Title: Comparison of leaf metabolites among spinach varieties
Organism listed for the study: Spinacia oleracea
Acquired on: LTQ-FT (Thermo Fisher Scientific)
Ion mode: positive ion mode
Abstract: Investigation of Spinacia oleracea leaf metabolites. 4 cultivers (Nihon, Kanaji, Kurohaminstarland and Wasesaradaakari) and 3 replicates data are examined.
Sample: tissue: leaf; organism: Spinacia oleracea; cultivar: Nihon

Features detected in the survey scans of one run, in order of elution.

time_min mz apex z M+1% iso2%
4.79 830.391 7.0e3 - - -
4.79 377.034 5.6e3 - - -
4.79 1123.604 4.7e3 - - -
4.83 378.029 4.8e4 1 12 -
4.83 811.882 1.2e4 - - -
4.83 811.940 7.0e3 - - -
4.86 415.449 2.2e4 - - -
4.86 810.349 1.9e4 - - -
4.86 189.018 1.9e4 - - -
4.86 188.020 1.8e4 - - -
4.89 415.198 2.4e4 - - -
5.01 308.001 4.8e4 - - -
5.01 304.646 1.0e4 - - -
5.05 304.641 3.2e4 - - -
5.05 304.637 1.2e4 - - -
5.05 1361.262 1.1e4 - - -
5.05 570.336 5.4e3 - - -
5.05 811.351 5.2e3 - - -
5.08 818.836 3.7e3 - - -
5.13 405.460 1.2e4 - - -
5.13 394.326 9.6e3 - - -
5.13 405.216 7.0e3 - - -
5.16 1139.656 8.4e3 - - -
5.16 610.261 7.3e3 - - -
5.19 309.998 3.5e4 - - -
5.22 810.934 3.5e4 - - -
5.22 570.813 6.1e3 - - -
5.26 308.001 4.3e4 - - -
5.26 188.019 1.7e4 - - -
5.26 562.336 1.3e4 2 71 -
5.26 304.637 1.2e4 - - -
5.26 553.247 5.0e3 - - -
5.29 570.326 5.0e4 - - -
5.29 612.290 1.3e4 - - -
5.29 984.313 1.0e4 - - -
5.29 540.600 9.3e3 3 89 -
5.32 1125.683 1.1e4 - - -
5.32 394.317 9.4e3 - - -
5.35 579.270 9.8e3 - - -
5.35 811.939 6.7e3 - - -
5.35 377.033 5.3e3 - - -
5.38 829.891 1.3e4 - - -
5.38 751.070 1.0e4 - - -
5.38 812.380 6.8e3 - - -
5.40 1080.554 1.2e4 3 104 -
5.43 304.646 9.4e3 - - -
5.48 308.001 4.3e4 - - -
5.48 811.350 6.9e3 - - -
5.48 834.408 6.6e3 - - -
5.51 380.023 9.0e3 - - -
5.51 378.020 5.5e3 - - -
5.53 304.637 1.2e4 - - -
5.56 625.276 7.1e3 - - -
5.59 1362.269 6.6e3 - - -
5.59 405.712 4.6e3 - - -
5.62 755.064 1.3e4 - - -
5.65 609.230 3.3e3 - - -
5.69 547.935 1.4e4 - - -
5.72 188.019 1.8e4 - - -
5.72 553.931 1.8e4 - - -
5.72 609.243 1.3e4 - - -
5.75 812.421 2.3e4 - - -
5.75 405.460 1.0e4 - - -
5.75 378.058 3.2e3 - - -
5.78 405.209 1.7e4 - - -
5.78 986.310 1.4e4 - - -
5.78 380.039 1.0e4 - - -
5.78 394.325 8.4e3 - - -
5.81 376.042 4.4e4 - - -
5.81 570.827 3.7e4 - - -
5.83 311.995 1.2e4 - - -
5.83 405.448 1.1e4 - - -
5.93 553.261 4.7e4 - - -
5.93 309.998 3.0e4 - - -
5.93 1101.643 5.7e3 - - -
5.93 235.197 3.9e3 - - -
5.96 235.182 3.3e4 - - -
5.96 843.456 1.4e4 - - -
5.96 984.313 1.0e4 - - -
5.96 834.410 6.3e3 - - -
5.96 810.158 5.6e3 - - -
5.99 562.337 1.4e4 - - -
5.99 1119.727 1.2e4 - - -
5.99 405.452 1.0e4 - - -
5.99 551.351 9.0e3 - - -
5.99 553.247 4.7e3 - - -
6.02 553.931 2.2e4 - - -
6.02 540.933 6.7e3 3 86 -
6.02 611.218 3.5e3 - - -
6.05 541.282 2.9e4 - - -
6.05 810.348 2.1e4 2 78 -
6.05 1361.768 1.1e4 - - -
6.07 415.449 1.9e4 - - -
6.07 304.637 1.3e4 - - -
6.07 405.203 9.1e3 - - -
6.07 117.590 7.1e3 - - -
6.29 235.152 1.6e4 - - -
6.38 685.214 2.4e4 - - -
6.38 378.031 1.5e4 - - -
6.41 505.176 4.1e4 - - -
6.41 235.180 3.6e4 - - -
6.44 800.301 4.1e4 - - -
6.44 204.086 3.6e4 - - -
6.44 458.174 3.0e4 - - -
6.52 1369.466 3.8e4 1 78 -
6.52 363.068 2.8e4 - - -
6.52 382.082 2.6e4 - - -
6.52 525.121 2.0e4 - - -
6.52 361.134 1.7e4 - - -
6.55 684.255 4.1e4 1 29 -
6.55 523.186 3.1e4 - - -
6.58 222.097 2.1e4 - - -
6.61 847.290 1.7e4 - - -
6.67 864.319 4.0e4 - - -
6.67 1227.362 2.9e4 - - -
6.67 249.206 2.9e4 - - -
6.67 885.248 2.9e4 - - -
6.67 1206.431 2.7e4 - - -
6.69 263.016 4.9e4 - - -
6.69 380.032 3.3e4 - - -
6.69 266.232 2.3e4 - - -
6.69 381.071 2.2e4 - - -
6.69 875.271 1.8e4 - - -
6.69 744.081 1.5e4 - - -
6.74 493.117 4.2e4 - - -
6.74 704.212 3.0e4 - - -
6.74 235.165 2.2e4 - - -
6.74 352.259 1.7e4 - - -
6.77 495.114 3.3e4 - - -
6.80 490.176 4.8e4 - - -
6.80 287.162 1.2e4 - - -
6.96 377.041 2.7e4 - - -
6.96 376.030 2.7e4 - - -
7.01 222.060 5.2e4 - - -
7.04 242.990 5.1e4 - - -
7.07 702.245 1.4e4 - - -
7.10 585.105 4.6e4 - - -
7.10 564.176 3.2e4 - - -
7.10 266.232 3.1e4 - - -
7.10 115.086 2.8e4 - - -
7.17 493.116 2.6e4 - - -
7.20 723.194 3.7e4 - - -
7.20 702.265 3.7e4 - - -
7.20 381.071 1.7e4 - - -
7.20 236.184 1.6e4 - - -
7.23 150.058 2.9e4 - - -
7.25 210.061 4.1e4 - - -
7.25 383.077 1.3e4 - - -
7.28 492.174 4.5e4 - - -
7.28 402.087 3.0e4 - - -
7.30 423.016 3.8e4 - - -
7.33 342.085 3.8e4 - - -
7.33 573.105 3.4e4 - - -
7.33 361.153 2.6e4 - - -
7.33 522.202 1.5e4 - - -
7.35 266.232 2.5e4 - - -
7.35 479.079 2.3e4 - - -
7.35 1101.693 2.0e4 - - -
7.35 115.086 1.8e4 - - -
7.35 394.316 1.6e4 - - -
7.35 325.113 1.5e4 - - -
7.42 615.034 3.8e4 - - -
7.42 650.136 1.5e4 - - -
7.44 377.041 3.1e4 - - -
7.44 234.060 2.0e4 - - -
7.44 198.185 1.5e4 - - -
7.44 402.077 1.1e4 - - -
7.44 423.006 9.0e3 - - -
7.47 807.060 2.6e4 - - -
7.50 500.048 3.5e4 - - -
7.50 599.057 3.4e4 - - -
7.50 210.060 3.1e4 - - -
7.50 210.058 1.7e4 - - -
7.52 404.034 2.7e4 - - -
7.52 308.021 2.6e4 - - -
7.55 596.061 2.0e4 - - -
7.55 744.203 1.7e4 - - -
7.55 394.322 1.5e4 - - -
7.55 438.980 1.3e4 - - -
7.58 575.092 2.8e4 - - -
7.58 671.106 1.8e4 - - -
7.58 765.122 1.6e4 - - -
7.62 249.206 2.8e4 - - -
7.62 407.030 1.3e4 - - -
7.64 391.284 1.9e4 - - -
7.64 224.185 1.4e4 - - -
7.67 377.041 2.2e4 - - -
7.67 195.087 1.1e4 - - -
7.70 1102.697 1.6e4 - - -
7.72 380.032 4.3e4 - - -
7.72 609.259 1.1e4 - - -
7.75 266.232 3.8e4 - - -
7.75 383.065 1.5e4 - - -
7.80 381.079 5.0e4 - - -
7.80 380.032 4.0e4 - - -
7.80 380.023 6.9e3 - - -
7.87 266.232 5.1e4 - - -
7.87 377.041 2.4e4 - - -
7.87 906.428 1.3e4 - - -
7.90 204.087 1.5e4 - - -
